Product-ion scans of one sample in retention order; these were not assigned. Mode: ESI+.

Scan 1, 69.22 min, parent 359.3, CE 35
210.9:26 227.0:28 247.1:35 251.2:26 271.1:46 318.2:29 323.4:186 331.3:27 341.2:999 349.7:38

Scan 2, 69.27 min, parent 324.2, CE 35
212.1:31 268.1:999 306.3:15

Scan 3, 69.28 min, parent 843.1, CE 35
429.8:255 556.5:384 643.4:440 663.1:228 725.7:844 742.4:672 778.2:565 796.2:999 804.3:976 824.5:616

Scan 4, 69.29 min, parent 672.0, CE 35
284.4:870 368.2:688 395.4:801 455.8:854 585.3:473 620.7:786 635.0:485 638.0:773 653.3:999 654.4:664

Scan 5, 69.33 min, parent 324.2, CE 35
212.1:26 268.1:999 306.1:13

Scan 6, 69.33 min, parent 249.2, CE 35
101.0:48 114.8:319 116.8:128 172.9:999 175.0:73 188.9:29 190.9:51 203.1:89 221.1:43 231.1:256

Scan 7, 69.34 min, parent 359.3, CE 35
135.1:20 251.3:79 271.0:63 276.1:24 285.3:37 296.1:33 313.0:74 323.3:171 328.3:28 341.3:999

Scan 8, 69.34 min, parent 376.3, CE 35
313.2:262 335.0:113 338.1:135 340.2:141 341.2:869 345.4:149 346.6:118 358.4:999 359.2:726 367.1:374

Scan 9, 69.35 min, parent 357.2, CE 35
161.2:18 195.1:16 209.1:29 245.2:35 263.3:49 269.0:23 299.2:17 315.6:27 321.2:83 339.3:999

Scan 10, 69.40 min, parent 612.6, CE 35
260.1:304 459.1:351 477.3:295 509.4:499 524.1:324 534.4:396 575.7:340 577.6:514 594.2:745 595.1:999

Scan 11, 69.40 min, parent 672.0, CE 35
235.3:307 252.3:281 304.1:328 369.2:400 523.4:553 571.3:300 605.9:462 611.3:422 653.5:999 654.7:394

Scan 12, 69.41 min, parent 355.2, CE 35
197.0:23 225.1:20 241.0:20 261.2:21 266.9:30 313.8:261 319.4:54 327.1:28 331.4:42 337.3:999

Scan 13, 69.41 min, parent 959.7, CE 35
267.2:728 427.4:341 437.1:396 487.0:370 752.6:784 756.5:216 830.1:999 871.5:333 884.9:810 922.9:231

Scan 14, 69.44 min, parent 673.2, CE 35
295.2:358 441.3:374 475.3:482 501.4:340 542.5:502 559.4:619 575.1:274 585.8:278 637.2:360 655.4:999

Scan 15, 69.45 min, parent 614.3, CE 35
307.0:397 362.2:490 432.5:666 439.8:445 512.6:697 567.2:512 594.3:420 596.2:386 597.5:999 599.6:507

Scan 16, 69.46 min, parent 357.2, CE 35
209.0:18 245.3:19 263.2:29 269.0:25 283.0:35 297.2:23 311.3:21 315.7:36 321.2:56 339.3:999

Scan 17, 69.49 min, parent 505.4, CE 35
257.0:151 357.1:142 376.1:135 439.4:142 440.9:204 457.2:133 469.4:999 473.7:133 487.2:934 488.1:147

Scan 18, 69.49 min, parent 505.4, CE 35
183.1:133 313.2:165 344.2:127 420.3:146 434.4:206 442.4:121 452.3:187 458.4:198 470.3:999 488.2:839

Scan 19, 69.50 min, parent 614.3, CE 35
468.2:310 471.3:186 490.4:228 527.4:225 534.3:185 569.3:205 572.4:245 585.5:195 595.9:999 597.0:422

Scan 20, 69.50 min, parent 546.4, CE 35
372.8:267 458.1:258 485.5:335 505.6:262 511.3:679 518.6:285 525.1:243 528.1:999 529.0:312 534.2:460

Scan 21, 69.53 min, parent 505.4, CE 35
248.0:90 256.1:115 303.1:153 406.4:88 425.1:104 449.3:91 452.5:90 458.2:120 470.3:999 488.2:524

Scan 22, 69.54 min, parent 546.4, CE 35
337.2:325 451.4:703 456.6:499 465.8:376 480.5:492 511.2:834 514.6:604 528.7:999 529.4:437 537.5:417

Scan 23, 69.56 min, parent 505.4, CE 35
206.2:67 317.4:101 376.3:72 406.2:92 428.3:81 452.3:87 458.3:84 462.5:104 470.3:999 488.1:519

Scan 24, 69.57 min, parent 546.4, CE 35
337.2:610 351.3:675 362.1:792 387.3:615 477.1:918 483.2:761 510.8:580 524.4:663 527.9:999 529.1:801

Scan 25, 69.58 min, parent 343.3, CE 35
247.2:18 301.0:16 307.3:38 322.1:16 325.2:999

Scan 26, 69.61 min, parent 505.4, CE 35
207.0:143 254.6:134 284.1:209 383.4:182 419.3:241 453.3:155 463.4:156 471.2:981 475.5:224 489.2:999

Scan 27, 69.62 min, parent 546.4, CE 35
197.3:180 297.0:142 309.3:182 417.2:146 447.0:152 449.4:161 459.0:206 472.3:174 529.3:999 530.2:257

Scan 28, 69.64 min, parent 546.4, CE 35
283.1:999 355.3:470 391.3:480 401.0:357 459.4:388 472.6:416 495.4:552 511.7:415 518.4:374 529.3:436

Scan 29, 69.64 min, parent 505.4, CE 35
289.3:394 363.3:330 373.5:338 394.7:476 417.0:399 419.2:448 447.5:479 459.5:329 471.2:989 489.2:999

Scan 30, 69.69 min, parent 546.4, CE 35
311.1:701 345.3:608 401.2:995 403.2:604 417.1:699 473.3:760 492.6:746 505.8:971 528.4:985 529.4:999

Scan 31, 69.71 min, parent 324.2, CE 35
212.1:32 268.1:999 306.2:12

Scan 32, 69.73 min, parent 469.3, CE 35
249.0:96 268.1:176 390.4:122 406.4:638 408.3:493 424.3:357 429.4:101 434.3:309 440.4:104 452.3:999

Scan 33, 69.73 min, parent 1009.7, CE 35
475.0:988 747.7:999

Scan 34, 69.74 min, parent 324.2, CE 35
212.1:34 268.1:999

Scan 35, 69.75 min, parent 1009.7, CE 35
552.7:999 695.2:407 856.5:936 862.5:570 966.8:772

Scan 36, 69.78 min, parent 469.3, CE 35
267.4:83 268.4:108 406.3:441 408.4:314 422.3:61 423.9:148 424.5:220 429.0:82 434.3:293 452.3:999

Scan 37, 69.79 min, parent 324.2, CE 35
212.0:32 268.1:999

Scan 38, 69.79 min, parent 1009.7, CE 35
485.2:822 506.1:438 589.3:229 773.1:751 775.7:999 777.2:597 806.8:409 942.9:255 991.4:475 1009.3:575

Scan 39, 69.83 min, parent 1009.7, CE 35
543.9:543 562.2:679 743.9:460 798.6:205 823.6:999 847.0:559 966.6:292 991.6:945 992.7:155 1010.0:327

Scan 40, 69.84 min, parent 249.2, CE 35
100.8:63 114.9:314 116.9:104 172.9:999 174.9:77 193.0:29 203.1:121 206.9:39 221.3:38 231.2:140

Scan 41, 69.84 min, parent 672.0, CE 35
243.2:278 397.4:220 469.4:310 553.2:446 613.6:275 623.5:323 625.0:275 633.8:245 636.0:347 653.1:999

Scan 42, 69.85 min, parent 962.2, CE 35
415.3:350 419.1:647 555.3:447 619.4:777 642.4:239 887.3:251 917.3:999 926.0:239 932.7:803 944.6:287

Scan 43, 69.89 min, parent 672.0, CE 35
335.4:733 353.9:599 409.2:574 439.4:467 531.5:552 613.4:414 635.2:999 653.1:874 654.1:550 655.1:549

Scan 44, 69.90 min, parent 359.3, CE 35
137.1:43 185.0:36 251.2:130 271.1:73 274.8:44 299.2:77 313.2:44 317.1:53 323.3:106 341.3:999

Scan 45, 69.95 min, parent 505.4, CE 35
255.4:185 391.0:193 406.4:328 449.4:239 458.5:385 469.9:270 470.6:708 487.6:829 488.3:999 489.2:585

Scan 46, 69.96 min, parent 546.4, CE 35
388.4:434 405.4:999 428.2:412 466.3:493 500.3:544 507.7:469 511.1:784 514.5:386 527.3:446 528.2:821

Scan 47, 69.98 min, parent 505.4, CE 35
396.6:150 406.3:186 424.4:133 443.1:153 452.1:241 458.1:177 460.8:189 470.2:999 471.2:144 488.2:993

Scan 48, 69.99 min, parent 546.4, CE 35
299.3:511 399.2:427 405.3:871 478.9:590 483.0:579 505.6:480 511.0:444 519.7:329 528.3:999 529.8:335

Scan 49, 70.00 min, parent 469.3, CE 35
201.1:141 205.0:131 217.1:110 249.0:164 405.5:311 407.4:277 423.4:726 425.5:114 433.3:373 451.3:999

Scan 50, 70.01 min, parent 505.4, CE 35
194.3:198 425.5:394 432.5:294 446.4:174 460.2:245 470.3:999 487.8:185 488.5:670 489.5:193 492.2:232

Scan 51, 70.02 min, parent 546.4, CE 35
283.9:278 291.1:257 369.5:273 405.4:269 500.1:589 511.3:999 515.2:326 528.2:449 529.3:649 536.8:394

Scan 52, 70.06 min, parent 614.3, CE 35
354.2:273 451.5:222 493.3:272 525.7:306 557.5:247 564.9:342 572.6:283 596.0:999 596.7:844 603.1:430

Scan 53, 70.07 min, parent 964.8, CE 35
344.3:170 447.5:332 766.8:462 795.2:364 823.4:966 835.2:654 884.7:847 945.7:999 946.4:380

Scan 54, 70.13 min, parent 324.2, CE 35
212.1:34 268.1:999 306.1:10

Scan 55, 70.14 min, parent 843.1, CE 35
285.0:895 304.3:495 641.6:487 710.4:720 739.3:755 757.4:955 789.2:692 803.9:792 811.4:635 824.1:999

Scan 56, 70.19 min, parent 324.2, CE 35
212.0:31 268.2:999

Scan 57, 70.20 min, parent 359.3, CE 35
187.0:26 211.0:45 251.4:59 255.2:27 263.9:28 271.2:22 315.3:24 323.3:62 341.2:999 342.3:21

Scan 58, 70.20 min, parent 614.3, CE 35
283.3:433 301.3:367 307.1:284 314.2:248 317.8:403 453.3:393 561.9:307 590.5:357 596.4:999 597.6:303

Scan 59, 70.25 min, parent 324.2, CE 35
212.1:36 268.1:999 306.1:10

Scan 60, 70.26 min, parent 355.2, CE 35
156.9:23 189.2:22 243.2:18 261.2:23 267.0:28 281.3:24 313.8:265 319.3:29 331.7:66 337.2:999

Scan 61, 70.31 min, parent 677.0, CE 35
256.2:247 381.4:432 547.3:297 575.0:223 630.7:999 640.1:445 640.9:228 648.1:237 656.4:277 660.0:232

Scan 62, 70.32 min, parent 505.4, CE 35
321.5:374 353.2:376 411.4:331 429.3:277 438.0:299 445.1:690 459.3:526 461.4:288 469.4:618 487.9:999

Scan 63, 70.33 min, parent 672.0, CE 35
509.5:845 513.3:436 537.7:403 574.6:307 635.4:271 639.1:400 645.5:386 649.0:337 653.4:999 654.4:283

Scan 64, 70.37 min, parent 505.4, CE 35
298.2:282 341.0:294 415.4:389 431.0:487 446.9:820 461.5:347 469.7:837 486.9:999 487.7:671 491.4:691

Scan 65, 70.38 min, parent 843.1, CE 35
307.1:362 646.3:326 681.6:274 688.9:459 796.3:313 811.1:245 813.0:392 820.5:999 824.6:764 825.2:277

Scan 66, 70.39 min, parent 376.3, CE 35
241.2:159 258.7:144 286.9:191 313.0:153 334.7:764 340.8:372 341.4:623 358.3:999 359.2:987 367.2:141

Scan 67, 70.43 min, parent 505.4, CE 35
254.8:362 311.2:432 328.3:391 419.2:392 423.4:449 445.4:519 461.3:627 469.1:633 473.3:411 487.4:999

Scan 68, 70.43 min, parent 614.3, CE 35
466.5:309 468.3:239 474.2:694 480.3:374 483.2:305 515.7:310 572.2:313 576.1:637 583.5:251 597.3:999

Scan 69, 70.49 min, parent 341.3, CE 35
307.2:35 325.2:999

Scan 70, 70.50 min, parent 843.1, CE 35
541.1:198 543.2:128 585.6:204 616.0:190 636.9:128 641.7:107 681.5:167 741.5:240 824.8:999 825.7:135

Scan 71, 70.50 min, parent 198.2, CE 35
68.9:365 80.9:418 82.9:999 93.0:319 95.0:410 96.9:841 107.0:484 111.0:329 121.0:475 170.1:399

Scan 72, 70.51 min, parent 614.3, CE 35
201.1:477 331.9:642 381.2:640 451.4:745 496.6:524 540.5:723 579.3:439 591.6:804 595.9:999 597.3:801

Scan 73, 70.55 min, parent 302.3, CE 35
266.2:52 284.3:999

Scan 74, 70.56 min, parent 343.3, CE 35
307.3:35 325.3:999

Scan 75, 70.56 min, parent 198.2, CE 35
68.9:477 80.9:378 82.9:885 92.9:498 95.0:474 96.8:999 107.0:499 114.0:336 121.0:469 180.0:460

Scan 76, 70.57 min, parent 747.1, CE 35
302.4:713 558.7:510 593.1:360 625.3:718 669.2:446 710.8:327 713.7:538 714.4:999 720.7:364 729.1:774

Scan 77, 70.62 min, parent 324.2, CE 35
212.1:31 268.1:999

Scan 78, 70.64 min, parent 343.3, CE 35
307.3:38 325.2:999

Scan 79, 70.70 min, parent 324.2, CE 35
212.1:31 268.1:999 306.2:13

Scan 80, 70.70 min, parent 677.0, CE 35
295.3:359 465.4:367 559.4:324 587.7:432 589.4:501 603.5:477 648.3:999 649.0:385 658.5:450 659.3:919

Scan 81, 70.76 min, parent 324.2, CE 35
212.0:36 268.1:999

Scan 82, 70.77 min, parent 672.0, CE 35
299.3:119 327.0:223 349.2:148 423.5:170 425.3:130 482.2:275 523.6:130 583.7:187 653.1:999 654.1:183

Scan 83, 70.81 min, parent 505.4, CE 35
283.1:170 341.5:142 363.4:152 431.4:161 441.5:226 445.4:181 459.4:344 469.2:317 487.4:999 488.3:183

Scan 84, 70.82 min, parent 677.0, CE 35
279.2:417 488.2:506 589.5:807 605.3:623 629.2:362 631.1:639 641.0:430 648.3:823 658.5:792 659.5:999

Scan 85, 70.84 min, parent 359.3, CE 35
171.1:27 187.1:67 251.2:85 265.4:63 269.0:30 271.2:30 313.1:52 323.2:126 341.2:999 342.3:49

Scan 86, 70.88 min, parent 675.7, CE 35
347.1:326 405.0:544 489.1:356 495.0:370 501.2:319 583.4:325 601.1:328 648.6:677 657.0:999 657.9:639

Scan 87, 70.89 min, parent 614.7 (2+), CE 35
331.0:326 345.0:255 364.3:333 434.5:219 450.2:236 534.3:280 541.3:229 582.3:833 596.4:386 597.3:999

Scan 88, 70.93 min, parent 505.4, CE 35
263.0:132 281.3:145 417.5:174 445.4:221 459.4:182 461.4:136 469.3:343 473.2:167 487.3:999 488.2:177

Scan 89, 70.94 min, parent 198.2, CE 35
68.8:465 80.8:520 82.9:881 94.9:527 96.8:999 107.0:682 111.0:397 121.0:463 128.1:433 180.1:385

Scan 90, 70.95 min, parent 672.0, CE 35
384.3:177 397.1:226 513.3:177 541.5:347 584.1:195 596.4:212 625.4:313 635.9:505 653.0:999 654.1:377

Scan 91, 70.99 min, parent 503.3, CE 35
187.2:89 233.1:112 421.4:161 439.5:250 455.3:302 457.3:571 461.4:112 467.3:229 485.3:999 486.2:87

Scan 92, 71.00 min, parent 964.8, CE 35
284.3:212 799.5:356 802.2:390 818.4:194 865.8:576 881.3:999 937.8:300 946.5:193

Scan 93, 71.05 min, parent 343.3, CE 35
247.3:15 282.2:20 307.3:44 325.2:999 326.4:14

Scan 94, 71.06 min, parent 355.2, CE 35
209.1:21 243.2:26 267.0:27 301.3:27 313.8:265 319.2:24 327.3:38 331.2:19 337.2:999 346.4:20

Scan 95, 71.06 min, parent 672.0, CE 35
425.5:613 442.6:404 509.3:378 553.7:518 577.4:676 600.5:435 642.9:497 653.2:999 654.3:777 663.8:904

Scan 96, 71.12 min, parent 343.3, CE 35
247.3:13 282.4:23 307.2:53 325.2:999

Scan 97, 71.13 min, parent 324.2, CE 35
212.1:33 268.2:999 306.2:13

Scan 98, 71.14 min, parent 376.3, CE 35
127.1:129 153.1:162 181.2:134 313.1:150 326.6:130 341.3:490 344.7:150 358.2:999 359.1:618 367.6:207

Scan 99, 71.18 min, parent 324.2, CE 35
212.0:36 268.1:999

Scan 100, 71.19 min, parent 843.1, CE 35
321.3:420 437.8:671 568.5:450 603.9:747 643.6:485 669.8:507 682.5:999 744.2:691 753.3:416 788.9:554

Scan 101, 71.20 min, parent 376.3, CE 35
169.0:123 268.8:139 302.4:114 331.7:194 334.6:250 341.2:999 358.2:960 359.1:414 360.2:115 367.2:139

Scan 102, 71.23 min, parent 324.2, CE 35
212.1:29 268.1:999 306.3:12

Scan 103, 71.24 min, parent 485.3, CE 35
293.2:278 338.8:363 351.0:337 353.1:428 437.3:318 439.2:509 449.4:369 467.4:999 468.4:341 470.5:316

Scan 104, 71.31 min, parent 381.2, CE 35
276.9:36 281.1:30 293.1:62 321.3:49 322.1:27 323.2:46 335.2:31 340.0:31 363.3:999 364.2:41

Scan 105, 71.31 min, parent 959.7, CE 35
306.0:524 381.1:410 635.3:884 639.1:999 767.5:203 789.3:867 797.2:462 918.4:380 941.3:649

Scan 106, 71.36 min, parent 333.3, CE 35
128.9:61 183.0:41 200.9:64 256.5:42 279.2:279 285.2:34 287.1:190 297.1:999 314.5:73 315.1:661

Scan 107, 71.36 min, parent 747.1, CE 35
351.3:265 483.3:716 548.9:251 611.0:325 640.7:261 652.9:205 659.1:999 689.5:211 728.4:924 729.3:462

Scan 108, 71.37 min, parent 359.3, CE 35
121.1:35 134.9:47 251.3:70 265.2:72 271.0:80 315.6:37 317.9:38 323.3:88 341.2:999 342.4:38

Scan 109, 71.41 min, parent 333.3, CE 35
129.0:68 165.1:39 172.9:43 183.1:74 186.9:49 279.3:443 287.1:149 297.2:999 315.0:767 316.2:46

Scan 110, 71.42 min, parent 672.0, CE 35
351.0:210 353.1:146 423.5:144 424.2:270 466.5:193 483.8:235 506.8:185 539.2:145 625.8:217 653.3:999

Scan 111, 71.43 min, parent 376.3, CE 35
195.2:177 225.1:185 289.4:147 309.0:142 330.0:147 334.3:182 341.0:652 348.1:272 358.4:999 359.2:720

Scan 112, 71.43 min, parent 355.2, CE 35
225.0:15 241.1:21 261.1:23 267.1:33 281.1:19 307.1:17 313.7:363 319.2:49 331.5:51 337.2:999

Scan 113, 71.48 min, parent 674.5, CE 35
282.2:326 546.4:637 557.4:671 577.6:759 613.7:396 617.9:402 628.0:485 655.6:341 656.4:999 657.7:582

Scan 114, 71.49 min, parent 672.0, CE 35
481.4:413 503.7:520 553.7:570 577.5:346 591.1:464 613.3:386 614.7:305 636.3:416 653.3:999 654.1:519

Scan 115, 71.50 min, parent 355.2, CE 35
225.2:22 243.3:45 261.3:30 267.1:38 297.0:30 313.9:323 319.3:27 331.6:50 334.6:27 337.3:999

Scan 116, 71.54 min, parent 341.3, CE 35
247.2:23 307.2:44 325.2:999

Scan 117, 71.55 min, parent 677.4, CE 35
269.2:479 401.1:470 547.8:326 587.1:831 596.1:513 597.1:384 621.5:361 631.1:601 658.3:999 659.3:689

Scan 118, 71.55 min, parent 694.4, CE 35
270.8:290 281.2:425 353.4:999 434.1:329 479.5:321 497.4:623 596.6:623 613.4:336 675.3:326 676.7:445

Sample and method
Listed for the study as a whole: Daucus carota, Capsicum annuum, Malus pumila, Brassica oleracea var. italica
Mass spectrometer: LTQ-FT (Thermo Fisher Scientific)
Run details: tissue: fruit; organism: Fragaria x ananassa; isolate: KDRI2022_SE62_KP015
Title: LC-MS analysis of 15 vegetables and fruits
